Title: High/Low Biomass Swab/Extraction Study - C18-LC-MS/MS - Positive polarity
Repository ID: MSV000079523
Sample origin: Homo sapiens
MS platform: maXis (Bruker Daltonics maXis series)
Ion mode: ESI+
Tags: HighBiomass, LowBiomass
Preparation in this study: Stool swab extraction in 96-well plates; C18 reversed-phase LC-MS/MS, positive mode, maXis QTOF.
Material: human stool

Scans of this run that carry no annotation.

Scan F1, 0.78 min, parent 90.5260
[79.0177,88] / [88.0224,100]

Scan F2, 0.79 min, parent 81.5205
[79.0186,100] / [79.5138,72]

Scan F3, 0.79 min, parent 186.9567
[105.9416,69] / [107.0434,63] / [109.0999,49] / [119.9720,100] / [124.9641,68] / [128.9538,67] / [134.9600,48] / [141.9545,48] / [142.9844,63] / [144.9596,75] / [145.0003,77] / [145.0458,70] / [145.0746,66] / [147.1172,52] / [159.9703,75] / [161.0527,57] / [165.1073,66] / [170.0047,53] / [174.1357,60] / [177.0575,63] / [181.9480,61] / [185.0884,57]

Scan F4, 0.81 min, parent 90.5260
[79.0172,90] / [81.0135,48] / [87.0062,100] / [88.0250,44]

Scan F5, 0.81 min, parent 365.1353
[107.0597,13] / [120.0796,12] / [123.0444,11] / [127.0798,10] / [151.0936,9] / [166.0869,34] / [172.0977,12] / [199.1681,13] / [214.0752,9] / [243.0484,10] / [244.9926,10] / [250.0473,11] / [251.0481,11] / [253.1125,10] / [260.0038,9] / [267.0460,13] / [299.0095,11] / [319.9786,12] / [363.1880,10] / [363.2562,10] / [363.3112,10] / [365.1347,100]

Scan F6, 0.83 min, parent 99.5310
[88.0217,79] / [88.0348,32] / [97.0325,100]

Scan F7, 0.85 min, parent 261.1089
[90.9746,59] / [105.0021,93] / [125.0950,65] / [132.0940,69] / [134.0351,60] / [135.0799,64] / [143.9939,64] / [162.0044,74] / [162.0379,63] / [167.9821,100] / [172.0976,81] / [192.1131,68] / [193.9722,63] / [198.0332,73] / [206.1102,85] / [215.0157,68] / [216.1279,60] / [221.1520,79] / [232.1087,64] / [240.0571,65] / [242.1516,88] / [245.1301,69]

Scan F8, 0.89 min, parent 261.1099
[86.0998,73] / [101.0250,85] / [116.0347,71] / [132.0995,100] / [141.0885,57] / [144.0010,95] / [153.0181,73] / [168.1018,76] / [174.0882,85] / [183.1350,74] / [196.1437,63] / [200.0332,59] / [203.0334,62] / [207.1391,62] / [208.0328,77] / [214.1450,60] / [214.8088,76] / [215.0420,62] / [226.1082,63] / [242.1537,67] / [243.1413,61] / [257.0116,70]

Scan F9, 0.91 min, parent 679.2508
[233.0063,7] / [233.0852,8] / [237.1519,7] / [243.0962,10] / [315.1600,9] / [317.2495,11] / [332.9170,8] / [337.1052,59] / [337.1785,7] / [338.1115,16] / [338.1497,8] / [364.1964,9] / [365.1349,100] / [365.1779,12] / [366.1397,23] / [379.7484,7] / [402.0777,9] / [485.0148,8] / [519.1752,7] / [539.0361,10] / [645.0878,9] / [651.5523,12]

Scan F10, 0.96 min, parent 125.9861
[78.9969,32] / [84.9584,100] / [85.0295,60] / [88.0255,43] / [102.0307,56] / [105.0063,40] / [109.0686,33] / [109.1064,45] / [111.0501,50]

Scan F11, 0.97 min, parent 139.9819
[79.0570,21] / [80.9455,27] / [82.0277,25] / [85.0276,19] / [95.0490,23] / [97.0306,34] / [97.0619,25] / [97.9552,34] / [98.9596,33] / [112.0348,31] / [113.9581,18] / [115.9704,28] / [116.9668,82] / [121.0412,29] / [122.0188,17] / [122.9716,12] / [128.9852,18] / [130.0305,8] / [133.0335,23] / [136.0568,31] / [139.9818,100]

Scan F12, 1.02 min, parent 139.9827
[79.0199,32] / [81.9468,14] / [91.0505,24] / [95.0514,24] / [95.9954,16] / [97.0666,16] / [97.9729,20] / [98.9526,20] / [102.9687,15] / [116.9675,44] / [121.0398,28] / [123.0356,15] / [123.0753,16] / [124.0410,19] / [125.9973,18] / [130.0305,21] / [139.9819,100]

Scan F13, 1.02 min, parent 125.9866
[78.9633,64] / [84.9583,100] / [85.0258,51] / [93.9802,49] / [97.0659,52] / [99.0761,54] / [107.0494,53] / [109.0665,46] / [109.0997,87] / [111.0229,35] / [113.9581,15] / [115.0282,43] / [116.9639,37]

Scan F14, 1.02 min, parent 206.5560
[81.8748,46] / [87.0415,23] / [105.0324,100] / [105.9353,29] / [106.0356,36] / [113.0579,36] / [114.9685,28] / [115.0026,44] / [132.0630,30] / [144.0632,35] / [146.0843,24] / [150.9885,31] / [160.9904,77] / [161.0197,28] / [162.0014,33] / [162.0987,25] / [163.0316,45] / [165.1122,34] / [171.0976,31] / [176.0296,30] / [195.0464,75] / [204.0581,48]

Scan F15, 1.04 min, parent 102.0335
[79.0176,100] / [83.0791,4] / [84.0460,24] / [84.9598,17] / [88.0218,71] / [91.0638,15] / [97.0294,29] / [98.0340,21]

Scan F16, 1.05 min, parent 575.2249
[149.0598,18] / [160.9869,25] / [187.0680,19] / [225.0483,21] / [233.0883,16] / [256.9639,19] / [261.1098,64] / [261.1348,18] / [285.8426,16] / [321.0785,23] / [337.1055,100] / [365.1384,42] / [366.1419,24] / [367.1544,20] / [420.0997,19] / [432.1534,17] / [444.0883,19] / [455.0739,18] / [457.9711,22] / [467.1129,27] / [481.3134,17] / [515.0522,21]

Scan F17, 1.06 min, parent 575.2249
[142.0609,11] / [149.0647,13] / [182.9978,11] / [189.0037,15] / [209.1183,13] / [233.0822,11] / [260.1640,11] / [262.1110,11] / [274.0770,12] / [286.8923,13] / [303.0557,13] / [313.0107,10] / [318.9303,10] / [337.1054,100] / [338.1065,22] / [340.3732,11] / [365.1374,29] / [367.1391,10] / [368.1646,13] / [427.0311,14] / [435.2421,16] / [557.0292,12]

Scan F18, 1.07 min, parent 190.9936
[87.0444,32] / [105.9751,25] / [118.0847,26] / [130.0891,33] / [131.0918,34] / [143.9964,59] / [146.0675,26] / [147.0471,23] / [149.9540,38] / [149.9693,76] / [151.9624,27] / [161.0676,35] / [162.0126,28] / [166.9824,25] / [167.9766,100] / [168.9749,42] / [169.0471,27] / [173.0039,23] / [173.0614,32] / [175.1181,24] / [179.0629,26] / [190.9905,50]

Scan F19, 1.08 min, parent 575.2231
[132.1772,21] / [168.9458,25] / [170.0511,19] / [233.0791,26] / [233.1459,20] / [261.1057,92] / [263.0033,24] / [263.1194,21] / [265.1454,23] / [286.1653,22] / [323.1302,19] / [337.1045,100] / [338.1091,33] / [346.0417,20] / [363.9954,20] / [365.1322,57] / [365.1962,20] / [373.6630,22] / [385.8633,25] / [420.0589,21] / [434.9310,29] / [491.5829,21]

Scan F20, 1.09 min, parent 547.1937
[115.9555,24] / [141.0956,25] / [191.0537,23] / [210.8844,24] / [225.1824,40] / [233.0772,60] / [234.0819,23] / [237.1122,22] / [247.1257,28] / [267.1596,29] / [289.1428,24] / [324.0600,24] / [334.7588,24] / [337.1052,100] / [349.0514,26] / [355.1097,22] / [356.2083,24] / [365.1380,23] / [391.0672,22] / [408.2406,24] / [476.5316,23] / [526.9857,22]

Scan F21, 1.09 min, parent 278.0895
[139.0743,31] / [151.0300,26] / [171.0351,37] / [171.0793,25] / [173.0484,25] / [189.0423,25] / [191.0608,33] / [192.0746,27] / [209.0818,25] / [214.0199,29] / [219.0513,100] / [220.8919,25] / [223.1642,25] / [233.0700,26] / [235.1020,27] / [236.1030,26] / [237.0678,48] / [237.0960,31] / [241.1057,31] / [248.1144,25] / [249.0768,28] / [259.0396,34]

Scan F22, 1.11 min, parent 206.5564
[85.0974,58] / [105.0345,95] / [112.9691,72] / [123.0576,54] / [124.0521,100] / [127.0641,87] / [149.0574,48] / [149.1084,56] / [160.9919,73] / [163.0342,39] / [167.0133,62] / [167.0698,32] / [179.0097,37] / [184.9665,59] / [185.0098,66] / [187.0490,51] / [187.9311,73] / [188.0864,67] / [195.0454,68] / [201.0384,41] / [201.1032,18]

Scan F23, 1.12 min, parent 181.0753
[97.0643,15] / [97.9691,42] / [99.0405,16] / [104.9696,18] / [111.9697,15] / [123.0475,23] / [123.0797,16] / [139.0579,15] / [139.9809,30] / [143.0627,19] / [143.0936,16] / [158.9726,14] / [159.0729,17] / [159.9709,56] / [162.0114,18] / [165.0586,18] / [165.0816,22] / [166.0537,18] / [169.0596,17] / [172.1238,29] / [175.0261,17] / [181.0729,100]

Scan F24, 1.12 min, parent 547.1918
[158.0864,17] / [172.1082,13] / [197.0302,14] / [233.0725,13] / [236.0786,15] / [245.0954,15] / [289.0111,13] / [291.0358,15] / [292.0475,14] / [316.9805,14] / [337.1051,100] / [337.1604,22] / [337.2627,13] / [338.1160,34] / [339.1063,13] / [347.1930,14] / [366.1418,14] / [370.2085,14] / [374.8940,15] / [430.4523,14] / [431.1042,15] / [491.9667,14]

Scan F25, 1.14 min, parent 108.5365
[81.0725,100] / [87.0062,80] / [91.0524,64] / [106.0314,55]

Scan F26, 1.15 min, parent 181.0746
[79.0216,23] / [123.0686,17] / [128.0520,16] / [130.0440,15] / [138.0653,13] / [139.9643,13] / [139.9807,33] / [141.9570,52] / [141.9802,12] / [147.0373,14] / [149.0160,16] / [149.0573,12] / [150.0566,12] / [157.0481,30] / [158.9775,13] / [159.0351,14] / [159.9689,23] / [163.0771,20] / [166.0580,14] / [170.0588,19] / [171.0220,14] / [181.0712,100]

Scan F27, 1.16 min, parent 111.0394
[79.0163,61] / [87.0040,76] / [88.0234,100] / [88.0944,32] / [89.0224,57] / [97.0257,76] / [97.0501,23] / [99.0171,66] / [100.0322,48] / [108.0162,46]

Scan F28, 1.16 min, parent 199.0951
[97.9945,49] / [99.0543,73] / [101.9603,41] / [103.0756,64] / [106.9938,50] / [115.9854,67] / [117.0498,40] / [120.0494,63] / [124.9638,39] / [126.0552,45] / [139.9737,44] / [141.0861,38] / [142.9865,49] / [144.0631,50] / [165.0916,39] / [175.1127,49] / [177.9789,34] / [181.0128,38] / [181.1199,52] / [184.0967,40] / [188.0017,47] / [199.0944,100]

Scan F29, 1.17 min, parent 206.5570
[83.0809,42] / [101.0590,41] / [105.0339,100] / [111.0836,33] / [114.0918,41] / [138.9735,45] / [143.9964,38] / [147.0398,34] / [149.0987,37] / [162.0076,41] / [166.9953,38] / [177.1234,38] / [182.9817,47] / [183.0086,41] / [183.9895,35] / [184.9962,49] / [187.0571,47] / [189.0528,37] / [195.0481,43] / [197.0093,41] / [197.0469,39] / [201.0778,54]

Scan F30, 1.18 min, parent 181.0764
[95.9740,42] / [97.9714,69] / [99.0444,30] / [105.0388,26] / [111.0857,29] / [113.0304,25] / [123.0444,26] / [124.0587,27] / [136.0453,32] / [137.0861,30] / [138.0843,28] / [141.9570,27] / [147.0423,32] / [149.0986,33] / [157.9689,25] / [159.9688,100] / [163.0823,27] / [165.0432,25] / [166.1664,33] / [169.0648,39] / [172.1237,32] / [181.0736,74]

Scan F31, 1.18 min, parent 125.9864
[84.9593,100] / [93.0573,60] / [97.0090,60] / [97.1050,64] / [97.9946,75] / [99.0785,56] / [102.9679,72] / [109.0623,67]

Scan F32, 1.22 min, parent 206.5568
[95.0897,39] / [101.9483,33] / [107.0493,33] / [109.1017,32] / [110.9788,32] / [123.0818,46] / [124.0941,31] / [144.0019,38] / [160.9863,42] / [161.0624,39] / [162.0049,37] / [171.0428,34] / [187.0733,32] / [188.0992,38] / [190.0601,33] / [194.9758,32] / [195.0489,100] / [196.0489,34] / [197.0162,35] / [197.0747,36] / [199.0501,32] / [204.0460,35]

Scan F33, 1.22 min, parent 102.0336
[79.0181,73] / [84.9579,10] / [85.0459,11] / [86.0057,9] / [87.9918,13] / [88.0236,100] / [88.8987,3] / [89.0243,12] / [91.0277,10] / [93.0169,11] / [97.0263,55] / [100.0302,20]

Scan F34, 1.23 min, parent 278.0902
[122.0473,49] / [144.0487,46] / [147.1193,40] / [157.0132,40] / [166.9926,41] / [171.9958,45] / [173.0849,39] / [178.0983,50] / [181.9825,42] / [197.0831,44] / [200.9170,40] / [205.0810,84] / [213.0407,44] / [219.0592,100] / [223.9429,42] / [236.2067,67] / [237.0699,54] / [237.0967,57] / [250.9691,57] / [256.0727,62] / [268.0474,43] / [273.0541,68]

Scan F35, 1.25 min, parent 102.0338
[79.0174,78] / [80.0215,14] / [88.0235,100] / [88.8818,3] / [97.0271,47]

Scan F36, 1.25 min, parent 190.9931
[82.0259,15] / [87.0470,17] / [101.0609,16] / [107.9439,16] / [116.0304,16] / [121.9638,13] / [130.0854,37] / [131.0891,15] / [132.0515,16] / [139.9854,15] / [144.0623,24] / [147.9501,18] / [148.0985,16] / [149.9641,29] / [150.0006,18] / [150.1029,14] / [157.0257,15] / [166.9834,16] / [167.9782,100] / [168.9749,23] / [173.1398,19] / [179.0814,18]

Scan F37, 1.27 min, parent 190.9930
[87.0450,29] / [98.9554,16] / [105.0402,29] / [108.9398,16] / [125.9867,25] / [130.0859,23] / [132.0995,17] / [133.9845,19] / [139.9837,25] / [140.9776,17] / [143.9935,25] / [148.9700,17] / [149.9684,20] / [150.9675,16] / [155.0736,17] / [160.0422,23] / [161.0751,25] / [166.9644,18] / [167.9782,100] / [168.9768,19] / [176.0586,17] / [176.1061,16]

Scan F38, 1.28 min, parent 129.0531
[86.0666,51] / [88.9812,72] / [101.0645,100] / [104.9655,67] / [110.0737,75] / [111.0123,85] / [111.0794,57] / [118.0609,85]

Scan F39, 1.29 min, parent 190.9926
[95.0859,33] / [105.9615,21] / [105.9794,22] / [109.0623,29] / [109.1039,24] / [125.9928,21] / [126.0352,20] / [127.0260,26] / [139.9832,25] / [140.9776,21] / [143.9957,44] / [144.0703,23] / [144.9594,21] / [148.0946,35] / [149.9646,50] / [154.9647,21] / [167.9777,100] / [168.9766,21] / [173.0876,20] / [174.0043,23] / [175.0997,21] / [190.9933,25]

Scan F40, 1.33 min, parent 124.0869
[78.9987,50] / [79.0163,11] / [91.0278,67] / [92.0283,54] / [95.0568,71] / [98.9851,52] / [99.0227,56] / [107.0679,50] / [124.0891,100]

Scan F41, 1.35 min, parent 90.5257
[79.0173,54] / [88.0225,100]

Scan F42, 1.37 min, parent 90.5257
[79.0163,44] / [86.0241,43] / [88.0245,100] / [89.0224,30]

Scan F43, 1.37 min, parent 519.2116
[118.0630,5] / [132.0770,5] / [146.0581,8] / [147.0662,7] / [159.0920,5] / [170.0553,7] / [185.0501,5] / [187.9145,4] / [188.0699,100] / [189.0731,10] / [205.0983,97] / [205.1308,6] / [206.0991,17] / [207.0996,8] / [276.9048,4] / [300.0139,5] / [321.1957,4] / [337.1089,6] / [386.4686,5] / [445.7527,5] / [463.9809,6] / [498.5054,8]

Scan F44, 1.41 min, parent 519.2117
[125.0729,6] / [146.0633,6] / [160.0901,5] / [170.0599,10] / [188.0402,4] / [188.0710,100] / [188.0976,7] / [189.0730,13] / [204.8792,4] / [205.0993,97] / [206.1003,15] / [207.1017,4] / [259.1118,5] / [297.9311,4] / [337.1038,6] / [338.1068,4] / [348.0346,4] / [416.2903,5] / [453.0660,5] / [475.1095,5] / [501.9925,5] / [507.2492,5]

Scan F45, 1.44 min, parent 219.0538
[105.0338,95] / [129.0214,38] / [130.0828,31] / [131.0073,39] / [138.0353,46] / [141.0981,33] / [144.0967,30] / [147.0327,100] / [154.0800,52] / [165.0484,38] / [176.9341,42] / [177.9288,32] / [178.9939,30] / [192.0638,34] / [195.0316,38] / [195.0560,64] / [196.0547,42] / [201.1426,36] / [208.9344,34] / [215.0202,54] / [216.0697,48] / [219.0520,81]

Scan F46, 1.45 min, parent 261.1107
[97.0640,54] / [107.0865,60] / [119.0872,67] / [154.0721,65] / [160.9970,75] / [165.0689,66] / [173.0499,74] / [187.0600,62] / [191.0594,100] / [197.0777,63] / [202.0631,57] / [203.0761,60] / [206.9162,70] / [209.0580,55] / [216.1340,61] / [219.0580,98] / [225.1498,66] / [240.0821,89] / [241.0812,61] / [248.0457,69] / [250.0695,65] / [251.1427,56]

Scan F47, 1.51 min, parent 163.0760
[84.0442,20] / [97.0267,40] / [103.9942,43] / [105.0321,76] / [113.9858,42] / [114.1025,37] / [121.9706,29] / [122.9805,18] / [125.9840,36] / [126.0018,54] / [139.9828,100] / [140.0365,38] / [141.9567,35] / [143.9988,24] / [144.9930,33] / [145.0194,25] / [152.0532,40] / [153.0231,27] / [163.0774,92]

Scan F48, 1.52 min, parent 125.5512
[79.0553,30] / [80.0465,40] / [84.9583,100] / [84.9947,24] / [88.0367,26] / [88.9532,47] / [97.0365,40] / [97.0639,27]

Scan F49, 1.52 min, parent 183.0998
[95.0491,5] / [97.9684,9] / [105.0317,5] / [113.9639,14] / [115.9213,5] / [115.9834,5] / [125.9884,5] / [133.0611,6] / [139.0744,6] / [141.9602,26] / [143.9368,5] / [154.0770,8] / [156.0334,6] / [159.9701,26] / [160.9730,6] / [163.0774,6] / [165.0892,5] / [167.1059,5] / [172.0412,5] / [173.0589,6] / [176.9806,5] / [183.0995,100]

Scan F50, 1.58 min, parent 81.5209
[75.9226,17] / [79.0190,100]

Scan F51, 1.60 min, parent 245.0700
[97.9868,17] / [143.9989,17] / [149.0625,17] / [151.1158,18] / [158.9202,17] / [163.1003,19] / [171.0120,19] / [181.0542,22] / [181.0881,18] / [181.1229,19] / [185.1074,19] / [186.1177,20] / [186.9187,24] / [199.0659,28] / [205.0986,17] / [210.1491,18] / [224.1130,26] / [227.0903,17] / [228.0020,17] / [229.1201,20] / [235.0841,21] / [245.0669,100]

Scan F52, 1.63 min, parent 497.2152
[168.0712,10] / [228.9968,10] / [243.0580,10] / [251.0736,9] / [261.1145,11] / [279.1265,9] / [295.3699,11] / [311.0515,9] / [313.0661,9] / [331.0773,9] / [337.1055,100] / [338.1058,25] / [341.0747,9] / [350.0258,13] / [365.1320,16] / [407.0490,9] / [419.1920,9] / [420.9524,14] / [432.9271,9] / [433.0181,13] / [439.3462,10] / [455.9996,10]

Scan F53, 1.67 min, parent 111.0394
[79.0216,41] / [88.0281,87] / [91.0240,100] / [96.0090,53] / [97.0243,73] / [99.0131,58] / [99.1117,37] / [111.0399,43]

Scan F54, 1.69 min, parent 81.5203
[79.0157,100]

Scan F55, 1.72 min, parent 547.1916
[105.0286,13] / [121.0259,14] / [197.1110,15] / [233.0777,15] / [295.9642,12] / [296.9261,16] / [310.0944,13] / [323.0622,17] / [330.3644,12] / [337.0361,12] / [337.1060,100] / [338.1110,21] / [350.0995,14] / [371.0924,13] / [371.8933,12] / [378.1151,12] / [385.0513,14] / [421.1107,13] / [454.3148,13] / [486.0092,12] / [509.1086,13] / [527.9917,12]

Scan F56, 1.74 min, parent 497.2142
[160.0648,10] / [166.1843,13] / [181.0673,15] / [181.0958,13] / [199.0648,10] / [215.0827,11] / [235.1049,10] / [249.0986,12] / [261.1149,10] / [285.1201,12] / [310.0803,10] / [330.0500,11] / [337.1040,100] / [337.1499,14] / [338.1078,32] / [339.1130,15] / [354.9785,10] / [365.1188,10] / [366.9941,10] / [395.0679,14] / [435.2045,13] / [448.4897,12]

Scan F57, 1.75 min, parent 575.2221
[132.1154,30] / [215.9175,30] / [231.1283,29] / [233.0790,28] / [261.1111,64] / [261.1433,61] / [262.0014,31] / [262.1320,30] / [262.1591,40] / [284.0737,26] / [337.1055,100] / [338.1027,60] / [365.1349,91] / [366.1427,58] / [392.1017,28] / [396.2187,25] / [402.0097,30] / [473.0699,28] / [501.7558,24] / [559.1190,26] / [563.0466,25] / [563.6790,35]

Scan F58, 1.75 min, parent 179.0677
[84.9360,29] / [91.0562,47] / [105.0338,49] / [112.9901,49] / [118.0457,46] / [118.1041,18] / [125.0994,36] / [127.0483,15] / [132.0012,42] / [142.9651,29] / [146.0602,52] / [149.8594,17] / [150.0152,49] / [150.0834,26] / [157.0481,45] / [157.9788,25] / [161.9695,36] / [162.0082,39] / [163.0848,42] / [168.9819,45] / [171.0871,85] / [179.0671,100]

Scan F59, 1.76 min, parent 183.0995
[94.0071,6] / [97.9685,8] / [113.9654,7] / [118.9439,6] / [125.9861,12] / [128.9874,6] / [141.9579,14] / [141.9789,9] / [142.0655,6] / [142.9603,6] / [159.9710,18] / [160.0749,6] / [162.0049,9] / [164.9972,6] / [165.0921,8] / [166.0664,6] / [167.0697,7] / [167.1096,6] / [171.0767,7] / [173.0677,6] / [179.0868,6] / [183.1003,100]

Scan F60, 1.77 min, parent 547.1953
[133.9730,25] / [160.9943,23] / [203.1071,28] / [233.0786,33] / [237.0417,22] / [240.0294,28] / [272.1777,23] / [291.0662,28] / [306.1404,20] / [322.0980,22] / [337.1039,100] / [338.1038,21] / [338.1429,25] / [356.0056,31] / [407.0539,24] / [444.9977,23] / [460.1135,24] / [480.6504,27] / [495.0757,21] / [526.9916,24] / [527.4847,23] / [533.4926,21]

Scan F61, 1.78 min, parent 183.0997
[97.9675,32] / [97.9887,10] / [99.8673,10] / [109.1060,9] / [113.9633,11] / [119.0896,12] / [125.0550,14] / [125.9928,12] / [127.0058,13] / [138.0796,11] / [141.9584,32] / [142.9580,9] / [143.9677,10] / [143.9964,13] / [150.0567,10] / [151.0325,11] / [152.0727,10] / [153.0870,12] / [159.9738,15] / [160.9919,10] / [165.0509,10] / [183.0997,100]

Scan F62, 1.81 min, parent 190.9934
[87.0462,25] / [105.0341,40] / [121.9859,19] / [125.9858,25] / [130.0847,48] / [138.0609,21] / [139.0507,26] / [144.0798,19] / [149.9654,37] / [154.0355,19] / [157.9964,21] / [167.9754,100] / [169.9811,19] / [170.0719,36] / [171.9933,19] / [175.0260,20] / [176.0665,22] / [180.0033,24] / [180.1260,22] / [186.1120,20] / [189.2032,24] / [190.9918,21]

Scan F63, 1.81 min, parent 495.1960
[169.2173,9] / [201.0101,8] / [218.1025,11] / [244.0350,9] / [249.0454,8] / [260.0678,9] / [261.0595,7] / [262.1078,8] / [271.0866,9] / [272.0597,7] / [291.0798,7] / [323.1302,8] / [326.1069,8] / [337.1061,100] / [337.2698,9] / [338.1104,16] / [347.0521,9] / [352.0815,7] / [371.1319,12] / [392.0508,10] / [408.0478,7] / [461.8979,10]
